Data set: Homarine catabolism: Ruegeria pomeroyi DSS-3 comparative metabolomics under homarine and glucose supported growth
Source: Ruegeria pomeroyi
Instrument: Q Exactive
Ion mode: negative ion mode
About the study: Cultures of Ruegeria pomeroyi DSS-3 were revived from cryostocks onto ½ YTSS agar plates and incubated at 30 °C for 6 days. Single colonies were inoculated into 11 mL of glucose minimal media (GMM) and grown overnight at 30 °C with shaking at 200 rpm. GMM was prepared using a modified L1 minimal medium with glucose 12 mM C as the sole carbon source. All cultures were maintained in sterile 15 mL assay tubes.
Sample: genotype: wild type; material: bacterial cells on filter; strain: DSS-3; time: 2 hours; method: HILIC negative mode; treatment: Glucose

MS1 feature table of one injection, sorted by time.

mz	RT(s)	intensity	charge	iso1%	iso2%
135.0301	898	4.2e4	-	-	-
200.0936	898	3.8e4	-	-	-
191.0931	898	3.7e4	-	-	-
205.0724	898	3.5e4	-	-	-
191.0568	898	3.5e4	-	-	-
209.0087	898	3.5e4	-	-	-
178.0614	898	3.3e4	-	-	-
184.0621	899	4.4e4	-	-	-
156.8939	900	4.2e4	-	-	-
234.8717	901	9.6e4	-	-	-
236.8701	901	7.2e4	-	-	-
239.1398	901	3.3e4	-	-	-
162.8925	901	6.4e4	-	-	-
118.9257	902	3.5e4	-	-	-
174.9539	903	8.5e4	-	-	-
272.8833	903	6.4e4	-	-	-
226.8424	903	4.2e4	-	-	-
91.0288	904	3.5e5	-	-	-
238.8697	904	1.2e5	-	-	-
237.8709	904	1.1e5	-	-	-
242.8726	904	6.7e4	-	-	-
318.8478	904	5.1e4	-	-	-
78.9656	904	4.7e4	-	-	-
71.0125	904	3.5e4	-	-	-
134.9149	904	3.3e4	-	-	-
240.8705	905	1.6e5	-	-	-
166.0535	905	1.3e5	-	-	-
61.0357	905	7.6e4	-	-	-
183.0668	905	4.4e4	-	-	-
239.8710	907	6.9e4	-	-	-
210.0781	908	5.2e4	-	-	-
159.8929	910	3.9e4	-	-	-
128.0090	910	3.6e4	-	-	-
91.0289	911	3.3e5	-	-	-
117.0180	911	1.1e5	-	-	-
178.0613	913	3.5e4	-	-	-
61.0166	914	6.0e4	-	-	-
61.0166	916	4.9e4	-	-	-
225.0889	917	4.9e4	-	-	-
158.0715	917	3.5e4	-	-	-
172.9761	917	3.4e4	-	-	-
120.0555	918	2.5e5	-	-	-
105.0446	918	2.3e5	-	-	-
189.0774	918	1.1e5	-	-	-
90.0085	918	1.1e5	-	-	-
149.0458	918	9.5e4	-	-	-
160.0506	918	8.1e4	-	-	-
76.0027	918	5.9e4	-	-	-
72.9918	918	5.2e4	-	-	-
151.0503	918	3.7e4	-	-	-
104.0241	918	3.6e4	-	-	-
200.0934	919	4.6e4	-	-	-
226.8426	919	4.5e4	-	-	-
205.0724	919	4.1e4	-	-	-
116.9583	919	3.3e4	-	-	-
61.0138	920	1.0e5	-	-	-
203.0933	921	3.9e4	-	-	-
214.0800	922	1.1e5	-	-	-
78.9176	922	3.8e4	-	-	-
232.9243	924	1.1e5	-	-	-
172.0620	924	1.0e5	-	-	-
105.9347	924	9.8e4	-	-	-
156.9955	924	9.5e4	-	-	-
99.9245	924	8.2e4	-	-	-
143.9145	924	6.9e4	-	-	-
228.0695	924	6.1e4	-	-	-
210.0780	924	5.9e4	-	-	-
179.0567	924	4.6e4	-	-	-
82.9596	924	4.4e4	-	-	-
92.0322	924	3.4e4	-	-	-
126.0297	926	3.8e4	-	-	-
172.9760	926	3.3e4	-	-	-
98.9654	927	4.1e4	-	-	-
178.0614	930	4.9e4	-	-	-
154.0612	930	3.6e4	-	-	-
174.0776	930	3.3e4	-	-	-
118.9409	930	1.2e5	-	-	-
68.9945	931	4.8e4	-	-	-
165.0404	931	3.5e4	-	-	-
80.9155	932	3.7e4	-	-	-
226.8450	933	3.3e4	-	-	-
74.9925	934	3.0e5	-	-	-
204.9126	934	3.6e4	-	-	-
61.0084	935	3.7e4	-	-	-
147.0666	936	1.7e5	-	-	-
146.0713	936	1.2e5	-	-	-
69.0081	936	8.9e4	-	-	-
179.0566	936	5.4e4	-	-	-
225.0889	936	5.3e4	-	-	-
151.0614	936	5.2e4	-	-	-
100.0028	936	5.0e4	-	-	-
146.0543	936	4.4e4	-	-	-
183.0669	936	4.2e4	-	-	-
158.0461	936	4.0e4	-	-	-
156.0557	936	3.9e4	-	-	-
132.0191	936	3.6e4	-	-	-
188.0570	937	3.5e4	-	-	-
105.0445	938	2.5e5	-	-	-
65.9972	938	1.7e5	-	-	-
99.0187	938	1.4e5	-	-	-
152.0456	938	8.2e4	-	-	-
191.0933	938	5.0e4	-	-	-
119.0602	938	4.3e4	-	-	-
84.0271	938	3.5e4	-	-	-
228.0886	939	4.9e4	-	-	-
61.0039	940	5.0e4	-	-	-
117.9275	941	1.1e5	-	-	-
61.0358	941	9.3e4	-	-	-
61.0144	941	6.6e4	-	-	-
61.0021	942	1.1e5	-	-	-
188.9387	942	5.9e4	-	-	-
71.0125	942	3.5e4	-	-	-
74.9925	944	2.8e5	-	-	-
121.0508	944	2.5e5	-	-	-
110.0347	944	2.1e5	-	-	-
66.0085	944	1.8e5	-	-	-
61.0163	944	1.1e5	-	-	-
135.0301	944	6.0e4	-	-	-
135.0665	944	5.2e4	-	-	-
112.0391	944	5.0e4	-	-	-
191.0567	944	4.9e4	-	-	-
150.0298	945	5.1e4	-	-	-
174.0776	945	3.8e4	-	-	-
142.0399	945	3.4e4	-	-	-
117.0909	946	4.4e4	-	-	-
98.9655	946	4.3e4	-	-	-
156.9388	946	3.3e4	-	-	-
122.0348	947	2.7e5	-	-	-
108.0554	947	7.6e4	-	-	-
84.0190	947	7.3e4	-	-	-
76.9867	947	6.6e4	-	-	-
104.0241	947	5.7e4	-	-	-
176.9411	947	3.4e4	-	-	-
174.0666	948	5.9e4	-	-	-
123.9009	948	4.1e4	-	-	-
228.9314	949	5.5e4	-	-	-
262.9072	949	3.4e4	-	-	-
195.9052	950	7.3e4	-	-	-
61.0260	950	4.6e4	-	-	-
194.9052	951	3.5e5	-	-	-
171.1018	951	3.7e4	-	-	-
75.0075	952	3.2e5	-	-	-
155.9460	953	3.9e4	-	-	-
61.0162	954	9.3e4	-	-	-
118.9258	954	3.3e4	-	-	-
242.9041	954	3.2e4	-	-	-
108.0384	955	5.9e4	-	-	-
203.0932	955	4.4e4	-	-	-
61.0048	956	3.5e4	-	-	-
115.0752	957	1.3e5	-	-	-
161.0823	957	5.1e4	-	-	-
174.0776	957	4.6e4	-	-	-
116.9583	957	4.0e4	-	-	-
188.0571	957	3.7e4	-	-	-
151.0615	957	3.6e4	-	-	-
131.0353	958	2.4e5	-	-	-
130.0399	958	2.3e5	-	-	-
118.0399	958	2.1e5	-	-	-
159.0667	958	1.8e5	-	-	-
133.0396	958	8.7e4	-	-	-
201.0775	958	6.2e4	-	-	-
184.0621	958	5.9e4	-	-	-
160.0619	958	5.8e4	-	-	-
200.0936	958	5.2e4	-	-	-
213.0885	958	5.1e4	-	-	-
196.0622	958	4.8e4	-	-	-
158.0463	958	4.4e4	-	-	-
199.0618	958	3.6e4	-	-	-
66.0085	961	2.2e5	-	-	-
107.0432	961	1.9e5	-	-	-
162.0664	961	1.8e5	-	-	-
90.0085	961	1.4e5	-	-	-
93.0082	961	1.3e5	-	-	-
202.0728	961	9.6e4	-	-	-
216.0884	961	8.5e4	-	-	-
116.0242	961	8.0e4	-	-	-
94.0034	961	6.8e4	-	-	-
89.0132	961	5.9e4	-	-	-
61.0160	961	5.0e4	-	-	-
154.0612	961	4.7e4	-	-	-
158.0350	961	3.7e4	-	-	-
134.9596	961	3.7e4	-	-	-
115.0024	961	3.7e4	-	-	-
156.0558	961	3.3e4	-	-	-
221.1541	962	3.3e4	-	-	-
194.9392	964	5.5e4	-	-	-
103.0388	965	3.8e4	-	-	-
857.2705	967	4.5e4	-	-	-
312.9017	967	3.7e4	-	-	-
157.0112	968	4.5e4	-	-	-
105.9347	968	3.3e4	-	-	-
158.0462	969	3.9e4	-	-	-
152.9165	969	3.7e4	-	-	-
120.0555	970	3.0e5	-	-	-
121.0396	970	1.1e5	-	-	-
172.0620	970	1.1e5	-	-	-
161.0824	970	5.7e4	-	-	-
235.1211	970	5.3e4	-	-	-
185.0824	970	5.3e4	-	-	-
205.0725	970	4.1e4	-	-	-
